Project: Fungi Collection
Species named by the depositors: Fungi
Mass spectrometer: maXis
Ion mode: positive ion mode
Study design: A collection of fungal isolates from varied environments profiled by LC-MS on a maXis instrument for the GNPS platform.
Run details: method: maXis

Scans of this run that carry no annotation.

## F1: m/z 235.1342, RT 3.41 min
M [5–20 %]: 233.099 191.107 188.087 190.055 133.103 217.117 160.086
S [20–50 %]: 206.094 233.121 177.094 189.093 207.097
VS [> 50 %]: 235.134 205.086

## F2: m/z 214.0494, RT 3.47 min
M [5–20 %]: 176.010 147.008 177.003 125.003 163.060 107.998 149.025 188.031
S [20–50 %]: 116.005 107.003 97.997 137.999
VS [> 50 %]: 146.007 137.002

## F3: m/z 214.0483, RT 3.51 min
M [5–20 %]: 137.997 98.996 117.002 147.006 149.034 154.032 201.042 125.009
S [20–50 %]: 176.005 106.998 97.995
VS [> 50 %]: 146.005 137.001 116.005

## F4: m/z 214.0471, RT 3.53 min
M [5–20 %]: 158.046 176.004 179.035 117.005 193.052 212.130 98.988
S [20–50 %]: 107.000 97.996 125.011 107.998
VS [> 50 %]: 116.006 146.006 137.001

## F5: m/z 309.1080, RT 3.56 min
M [5–20 %]: 234.115 206.098 230.949 152.944 230.053 154.940 242.073 232.951 250.968 170.949 300.105 163.109
VS [> 50 %]: 233.115 205.083

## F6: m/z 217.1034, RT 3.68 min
M [5–20 %]: 159.010 140.994 177.005 126.010 125.012
S [20–50 %]: 176.008 137.998 116.005 107.001 147.008 217.102 97.994
VS [> 50 %]: 146.008 137.001

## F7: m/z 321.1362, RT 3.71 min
M [5–20 %]: 166.970 163.972 181.988 241.983 242.984 182.978 198.979 227.051 199.004 259.012
S [20–50 %]: 240.986 180.985 207.066
VS [> 50 %]: 162.974

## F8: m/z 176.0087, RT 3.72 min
M [5–20 %]: 147.007 125.011 117.006 98.990 138.000 118.002 108.995 140.011 101.001
S [20–50 %]: 136.999 97.995
VS [> 50 %]: 116.006 146.008 107.001

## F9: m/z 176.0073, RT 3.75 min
W [≤ 5 %]: 101.002 137.122
M [5–20 %]: 117.001 147.005 125.009 138.000 98.992 118.003 118.951
S [20–50 %]: 137.000 97.996
VS [> 50 %]: 116.006 106.999 146.007

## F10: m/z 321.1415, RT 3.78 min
M [5–20 %]: 207.059 242.985 164.966 259.000 303.134 182.965 134.976 241.997 261.060 166.960 184.971
S [20–50 %]: 180.985 240.989
VS [> 50 %]: 162.973

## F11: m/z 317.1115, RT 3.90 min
W [≤ 5 %]: 163.973
M [5–20 %]: 258.993 198.994 241.985 237.911
S [20–50 %]: 180.986
VS [> 50 %]: 162.973 240.988

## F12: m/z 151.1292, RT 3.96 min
M [5–20 %]: 132.002 136.103 122.000 138.023 120.082 100.995 106.062
S [20–50 %]: 151.130 134.097
VS [> 50 %]: 135.106

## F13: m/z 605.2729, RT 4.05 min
M [5–20 %]: 313.151 295.134 605.268 511.237 587.214 309.120 337.156 337.142 314.148 277.119
S [20–50 %]: 284.098 356.155
VS [> 50 %]: 283.095 355.154

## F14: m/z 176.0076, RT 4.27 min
M [5–20 %]: 125.011 138.000 98.988 147.001 107.999 117.005 117.998 126.013 90.986
S [20–50 %]: 97.996
VS [> 50 %]: 116.006 146.008 137.001 107.001

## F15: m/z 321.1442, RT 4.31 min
M [5–20 %]: 242.973 241.994 164.973 166.968 182.985 243.981 181.994 312.130 244.964 162.888 277.203
S [20–50 %]: 180.980
VS [> 50 %]: 162.974 240.986

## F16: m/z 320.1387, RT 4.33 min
W [≤ 5 %]: 259.990 282.277
M [5–20 %]: 242.980 258.998 163.970 181.991 200.006 134.978 241.986 164.972 198.993
S [20–50 %]: 240.990
VS [> 50 %]: 162.974 180.985

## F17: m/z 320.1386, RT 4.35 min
W [≤ 5 %]: 149.032
M [5–20 %]: 241.990 163.980 198.990 181.995 164.974 258.996 242.979 181.975 166.966 165.134
S [20–50 %]: 240.988 180.983
VS [> 50 %]: 162.973

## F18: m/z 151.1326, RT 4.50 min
M [5–20 %]: 99.015 136.111 108.017 138.016 129.007 107.078 120.079 139.019 83.985
VS [> 50 %]: 135.103 134.096

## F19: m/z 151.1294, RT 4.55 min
M [5–20 %]: 138.014 120.082 129.011 108.015 139.022 151.130
S [20–50 %]: 134.094
VS [> 50 %]: 135.103

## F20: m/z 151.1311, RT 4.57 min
M [5–20 %]: 136.109 100.009 108.008 139.020
S [20–50 %]: 151.128 134.098 120.082
VS [> 50 %]: 135.103

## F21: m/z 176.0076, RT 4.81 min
M [5–20 %]: 138.998 117.005 125.009 107.997 108.998 117.996 140.017 118.952
S [20–50 %]: 137.002 107.000 97.994 137.993
VS [> 50 %]: 146.007 116.005

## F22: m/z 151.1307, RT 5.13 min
M [5–20 %]: 151.130 136.107 108.014 138.019 109.019 139.015 131.010 99.010 110.011
S [20–50 %]: 134.096
VS [> 50 %]: 135.103

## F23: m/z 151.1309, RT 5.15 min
M [5–20 %]: 120.087 120.079 132.006 105.066 136.108
S [20–50 %]: 134.100 151.129
VS [> 50 %]: 135.104

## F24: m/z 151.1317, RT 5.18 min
M [5–20 %]: 134.096 139.017 121.085 136.098 108.019 138.011 140.019 120.080 132.005
S [20–50 %]: 151.131
VS [> 50 %]: 135.102

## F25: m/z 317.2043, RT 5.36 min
M [5–20 %]: 241.986 198.976 258.994 101.957 198.996 163.983 118.987
S [20–50 %]: 180.984 240.988
VS [> 50 %]: 162.975

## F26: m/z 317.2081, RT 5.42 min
M [5–20 %]: 241.996 198.997 258.991 163.974 181.981 254.957
S [20–50 %]: 180.986
VS [> 50 %]: 162.974 240.986

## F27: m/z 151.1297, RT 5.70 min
M [5–20 %]: 151.129 138.019 139.019 120.082 136.104 108.018 132.003
VS [> 50 %]: 135.106 134.098

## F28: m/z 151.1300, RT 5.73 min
M [5–20 %]: 122.093 121.096 129.017 130.026 108.019
S [20–50 %]: 134.098 138.023
VS [> 50 %]: 135.104 151.129

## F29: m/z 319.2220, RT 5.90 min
W [≤ 5 %]: 165.960
M [5–20 %]: 198.995 164.966 241.982 260.996 242.999 229.114 134.986 258.973
S [20–50 %]: 180.983
VS [> 50 %]: 162.972 240.987

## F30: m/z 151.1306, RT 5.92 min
M [5–20 %]: 136.109 151.131 120.079 119.065 122.099 148.118 108.010 138.022
S [20–50 %]: 134.093
VS [> 50 %]: 135.103

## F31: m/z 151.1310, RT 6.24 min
W [≤ 5 %]: 107.073 137.166
M [5–20 %]: 120.079 136.105 121.088 110.011
S [20–50 %]: 134.097 151.130
VS [> 50 %]: 135.105

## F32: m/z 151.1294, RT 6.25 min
M [5–20 %]: 151.129 120.084 136.108 106.065
S [20–50 %]: 134.097
VS [> 50 %]: 135.105

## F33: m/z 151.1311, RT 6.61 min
W [≤ 5 %]: 122.097 106.070
M [5–20 %]: 136.106 120.082
S [20–50 %]: 134.095 151.133
VS [> 50 %]: 135.105

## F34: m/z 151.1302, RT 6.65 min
M [5–20 %]: 122.101 93.065 136.104 120.082 121.086 128.024 149.010
S [20–50 %]: 134.097 151.128
VS [> 50 %]: 135.104

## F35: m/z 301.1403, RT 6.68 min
W [≤ 5 %]: 257.993 197.965 146.995
M [5–20 %]: 240.981 225.007
VS [> 50 %]: 301.138

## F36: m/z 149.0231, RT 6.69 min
W [≤ 5 %]: 135.991 139.009 133.961 146.987 108.082 147.103
M [5–20 %]: 149.022 107.999 136.112 105.950 120.079 123.966
S [20–50 %]: 134.097
VS [> 50 %]: 135.104

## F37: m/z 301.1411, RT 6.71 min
W [≤ 5 %]: 162.973
M [5–20 %]: 225.014 145.016
VS [> 50 %]: 301.142

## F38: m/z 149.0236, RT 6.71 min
W [≤ 5 %]: 121.021 108.025 131.999 138.018 123.961 122.091
M [5–20 %]: 120.084 149.024 136.109 133.958 98.995 121.091
S [20–50 %]: 134.099
VS [> 50 %]: 135.105

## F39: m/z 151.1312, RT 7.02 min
W [≤ 5 %]: 105.061
M [5–20 %]: 151.130 136.111 120.082
S [20–50 %]: 134.096
VS [> 50 %]: 135.105

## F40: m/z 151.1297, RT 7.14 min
W [≤ 5 %]: 120.081
M [5–20 %]: 136.105 151.129
S [20–50 %]: 134.097
VS [> 50 %]: 135.106

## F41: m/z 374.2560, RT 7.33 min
M [5–20 %]: 236.130 243.138 123.112 148.996 222.037 263.247 112.021 132.005 338.221 245.228
S [20–50 %]: 337.189 337.204 130.999
VS [> 50 %]: 374.259

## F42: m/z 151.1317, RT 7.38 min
W [≤ 5 %]: 123.072 122.089 148.110
M [5–20 %]: 120.080 121.092 107.072 119.076
S [20–50 %]: 134.096 136.108 151.131
VS [> 50 %]: 135.104

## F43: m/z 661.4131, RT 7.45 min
M [5–20 %]: 462.262 476.276 534.326 263.147 590.353 463.242 277.162 222.110 492.261 548.317 549.297
S [20–50 %]: 589.366 589.333
VS [> 50 %]: 661.411

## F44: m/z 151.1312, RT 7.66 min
W [≤ 5 %]: 107.074
M [5–20 %]: 151.131 120.080 136.106
S [20–50 %]: 134.097
VS [> 50 %]: 135.105

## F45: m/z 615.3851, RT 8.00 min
W [≤ 5 %]: 338.245 337.178 352.158 209.078 357.325 337.151
M [5–20 %]: 377.276 377.243 262.119 233.117 262.089 378.260
S [20–50 %]: 261.104
VS [> 50 %]: 615.388

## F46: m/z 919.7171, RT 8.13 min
VS [> 50 %]: 317.202 789.971 677.975 917.699 916.675 915.760

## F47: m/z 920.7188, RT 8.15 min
S [20–50 %]: 638.494 789.952 454.897 625.521 602.493
VS [> 50 %]: 790.017 637.432

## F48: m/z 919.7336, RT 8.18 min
S [20–50 %]: 601.467 639.468
VS [> 50 %]: 789.956 790.067

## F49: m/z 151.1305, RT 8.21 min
M [5–20 %]: 151.130 136.110 120.082
S [20–50 %]: 134.096
VS [> 50 %]: 135.105

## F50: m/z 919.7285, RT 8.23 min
S [20–50 %]: 776.542 917.707 617.510
VS [> 50 %]: 919.732 789.980 916.650

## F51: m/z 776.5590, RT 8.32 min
W [≤ 5 %]: 773.463
M [5–20 %]: 758.565
VS [> 50 %]: 776.555

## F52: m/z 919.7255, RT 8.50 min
S [20–50 %]: 620.507 789.956 677.989 637.461 453.937 317.207 917.593 635.508 641.462
VS [> 50 %]: 917.701 790.007 917.651 638.440

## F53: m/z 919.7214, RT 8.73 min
M [5–20 %]: 916.583
S [20–50 %]: 789.996 916.649 601.508 637.490 113.087 633.418 317.208 915.682 619.525
VS [> 50 %]: 919.727 917.720 917.672

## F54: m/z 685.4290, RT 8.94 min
W [≤ 5 %]: 685.183
M [5–20 %]: 685.535
VS [> 50 %]: 685.424

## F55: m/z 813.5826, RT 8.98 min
W [≤ 5 %]: 211.079
M [5–20 %]: 151.136 811.595 531.375 385.168
VS [> 50 %]: 150.128

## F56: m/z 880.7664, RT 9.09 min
W [≤ 5 %]: 461.366 878.618 215.134 599.479 878.697
M [5–20 %]: 218.110
VS [> 50 %]: 217.104

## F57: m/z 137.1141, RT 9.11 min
M [5–20 %]: 92.053 135.106
S [20–50 %]: 122.093 137.111 106.066 134.098
VS [> 50 %]: 121.089 120.080

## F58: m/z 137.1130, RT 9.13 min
M [5–20 %]: 106.060 122.093 134.093
S [20–50 %]: 135.099 120.081
VS [> 50 %]: 121.089 137.116

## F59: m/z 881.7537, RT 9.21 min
W [≤ 5 %]: 147.123 877.681 878.642
M [5–20 %]: 218.105 879.704 599.451 201.174 878.715 879.649
VS [> 50 %]: 217.106

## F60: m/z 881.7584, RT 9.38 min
M [5–20 %]: 879.702 879.751 878.563 879.557 879.633 599.489 878.704
S [20–50 %]: 218.103
VS [> 50 %]: 217.103

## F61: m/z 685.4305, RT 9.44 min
W [≤ 5 %]: 648.591 666.627 682.545 264.249 282.280 265.259
M [5–20 %]: 264.282 683.438 282.249
VS [> 50 %]: 685.435

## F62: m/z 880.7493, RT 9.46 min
W [≤ 5 %]: 581.441
M [5–20 %]: 218.108 541.443 878.622 97.103 877.709 219.117 289.229 601.488
VS [> 50 %]: 217.103

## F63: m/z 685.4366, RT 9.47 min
W [≤ 5 %]: 264.246 666.618
M [5–20 %]: 282.271 683.371 283.279 683.424 252.281
VS [> 50 %]: 685.441

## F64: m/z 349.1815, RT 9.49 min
M [5–20 %]: 260.369 347.213
VS [> 50 %]: 349.184

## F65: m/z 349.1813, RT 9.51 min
M [5–20 %]: 347.148 347.207
VS [> 50 %]: 349.178

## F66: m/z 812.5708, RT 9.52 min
W [≤ 5 %]: 135.103 152.136 533.378
M [5–20 %]: 151.134 810.547
VS [> 50 %]: 150.127

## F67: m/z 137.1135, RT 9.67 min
M [5–20 %]: 107.074 106.066
S [20–50 %]: 134.091 122.088 120.077
VS [> 50 %]: 121.089 135.104 137.111

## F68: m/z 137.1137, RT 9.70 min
M [5–20 %]: 122.096 134.092 58.926
S [20–50 %]: 135.102 120.080 137.113 106.064
VS [> 50 %]: 121.088

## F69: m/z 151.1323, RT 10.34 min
M [5–20 %]: 120.080 110.009 128.017 132.005 136.110 138.016 104.968 107.070 121.091
S [20–50 %]: 134.097
VS [> 50 %]: 135.103

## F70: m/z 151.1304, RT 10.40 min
M [5–20 %]: 120.081 134.095 136.102 132.009 110.011
S [20–50 %]: 151.128
VS [> 50 %]: 135.103

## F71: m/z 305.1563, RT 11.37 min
M [5–20 %]: 225.020 263.892
VS [> 50 %]: 305.154

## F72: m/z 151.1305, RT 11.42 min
W [≤ 5 %]: 106.062 138.020 121.091
M [5–20 %]: 120.080 136.108
S [20–50 %]: 134.096 151.131
VS [> 50 %]: 135.104

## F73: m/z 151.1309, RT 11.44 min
M [5–20 %]: 151.133 120.082 136.108 139.014 108.076 131.999 107.085 122.102
S [20–50 %]: 134.094
VS [> 50 %]: 135.104

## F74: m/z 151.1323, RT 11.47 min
M [5–20 %]: 120.080 136.104 132.010 110.005
S [20–50 %]: 134.096 151.128
VS [> 50 %]: 135.105

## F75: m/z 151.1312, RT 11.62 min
W [≤ 5 %]: 44.919 136.844 117.076 106.073
M [5–20 %]: 136.107 120.080
S [20–50 %]: 151.130 134.096
VS [> 50 %]: 135.105

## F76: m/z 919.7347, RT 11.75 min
VS [> 50 %]: 917.668 565.957

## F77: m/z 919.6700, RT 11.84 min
S [20–50 %]: 618.500
VS [> 50 %]: 919.670 917.704

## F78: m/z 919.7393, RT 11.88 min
S [20–50 %]: 915.663 639.464 789.988 916.775 677.988 789.948 789.905 634.476 637.489 917.655
VS [> 50 %]: 917.717 262.213 637.441 791.022

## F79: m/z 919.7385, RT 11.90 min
S [20–50 %]: 916.657
VS [> 50 %]: 617.489 919.725 319.227 917.691 640.485 789.964

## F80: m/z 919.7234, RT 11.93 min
S [20–50 %]: 917.578 677.949 321.942 565.906 917.633
VS [> 50 %]: 919.729 916.706 637.450 917.719 789.998

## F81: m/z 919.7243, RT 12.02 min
S [20–50 %]: 639.480 917.782 603.495 638.468 916.682 263.234 317.200 545.949
VS [> 50 %]: 919.716 917.697 637.471 915.665 640.444 677.968

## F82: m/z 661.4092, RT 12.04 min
W [≤ 5 %]: 548.278
M [5–20 %]: 476.262 590.366 222.103 462.256 463.269 335.190 377.181 430.262 591.351 263.155 590.321
S [20–50 %]: 589.358
VS [> 50 %]: 661.411

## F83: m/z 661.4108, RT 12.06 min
M [5–20 %]: 476.278 590.376 590.348 377.200 548.334 263.146 150.052 534.312 335.186 477.267 222.101
S [20–50 %]: 589.353 462.260
VS [> 50 %]: 661.413

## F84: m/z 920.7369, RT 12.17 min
VS [> 50 %]: 920.745 917.692
